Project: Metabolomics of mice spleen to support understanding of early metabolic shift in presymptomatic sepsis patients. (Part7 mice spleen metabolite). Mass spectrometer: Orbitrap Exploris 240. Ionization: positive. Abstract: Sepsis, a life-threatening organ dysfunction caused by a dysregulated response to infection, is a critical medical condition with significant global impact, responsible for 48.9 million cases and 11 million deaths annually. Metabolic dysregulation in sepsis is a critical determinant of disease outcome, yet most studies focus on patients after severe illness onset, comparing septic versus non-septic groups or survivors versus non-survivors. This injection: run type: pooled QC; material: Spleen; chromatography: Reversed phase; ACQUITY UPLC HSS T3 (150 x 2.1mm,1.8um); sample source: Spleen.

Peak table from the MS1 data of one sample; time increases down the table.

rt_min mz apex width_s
5.59 545.809 1.7e6 3
5.59 373.256 1.5e6 3
5.59 271.109 1.4e6 3
5.59 150.058 1.4e6 3
5.59 247.111 1.3e6 18
5.59 780.042 9.4e5 3
5.59 786.228 9.0e5 3
5.59 646.206 8.0e5 4
5.59 646.874 6.9e5 4
5.59 780.244 6.1e5 3
5.59 361.208 4.8e5 3
5.59 72.081 4.4e5 5
5.59 974.551 4.1e5 3
5.59 972.560 3.9e5 3
5.59 819.446 3.5e5 3
5.59 819.646 3.3e5 5
5.59 639.383 3.0e5 3
5.59 972.810 3.0e5 3
5.59 86.228 2.8e5 3
5.60 646.373 1.8e6 3
5.60 646.540 1.6e6 4
5.60 393.733 1.3e6 3
5.60 424.230 1.2e6 3
5.60 779.842 9.6e5 3
5.60 778.449 8.9e5 4
5.60 778.249 8.3e5 3
5.60 786.430 7.5e5 3
5.60 786.630 6.9e5 3
5.60 778.651 6.4e5 3
5.60 452.740 6.3e5 3
5.60 364.209 6.1e5 3
5.60 602.387 5.5e5 2
5.60 473.308 5.4e5 3
5.60 786.831 4.9e5 3
5.60 417.246 4.8e5 3
5.60 562.316 4.8e5 3
5.60 778.049 4.7e5 3
5.60 304.150 4.6e5 3
5.60 779.642 4.4e5 4
5.60 974.802 4.3e5 3
5.60 320.195 4.1e5 4
5.60 468.257 4.1e5 3
5.60 393.250 3.7e5 3
5.60 780.444 3.1e5 5
5.60 86.139 2.9e5 3
5.60 390.740 2.8e5 3
5.61 509.306 2.4e6 3
5.61 213.160 1.3e6 3
5.61 310.174 9.0e5 3
5.61 542.330 4.2e5 3
5.61 778.852 4.0e5 3
5.61 630.009 3.9e5 3
5.61 418.230 3.4e5 3
5.61 730.835 3.0e5 3
5.61 545.640 2.8e5 3
5.61 730.635 2.8e5 3
5.62 260.160 2.9e6 3
5.62 801.251 2.4e6 3
5.62 801.051 2.1e6 3
5.62 801.452 2.0e6 3
5.62 801.653 1.1e6 3
5.62 800.851 9.5e5 4
5.62 282.142 5.8e5 3
5.62 406.201 5.8e5 3
5.62 242.150 4.3e5 3
5.62 749.433 3.2e5 3
5.62 749.183 2.9e5 3
5.63 496.257 2.5e6 3
5.63 283.129 1.8e6 3
5.63 485.359 1.4e6 3
5.63 671.135 9.2e5 3
5.63 157.134 7.6e5 3
5.63 318.166 6.7e5 3
5.63 670.884 5.7e5 4
5.63 225.121 5.5e5 3
5.63 685.391 5.3e5 3
5.63 321.099 4.0e5 3
5.63 788.451 3.8e5 3
5.63 522.294 3.7e5 3
5.63 685.140 3.5e5 3
5.63 803.854 3.4e5 3
5.63 804.054 3.3e5 4
5.63 667.711 2.9e5 3
5.63 894.177 2.7e5 3
5.64 275.100 2.7e6 3
5.64 785.246 2.2e6 3
5.64 786.048 2.0e6 4
5.64 399.266 1.2e6 3
5.64 384.685 1.0e6 3
5.64 290.171 9.0e5 3
5.64 688.894 8.3e5 3
5.64 442.199 7.0e5 3
5.64 316.212 6.8e5 3
5.64 688.644 6.2e5 3
5.64 654.874 5.6e5 4
5.64 654.707 5.5e5 3
5.64 347.177 5.5e5 3
5.64 236.092 5.4e5 3
5.64 291.074 4.9e5 3
5.64 475.288 4.7e5 3
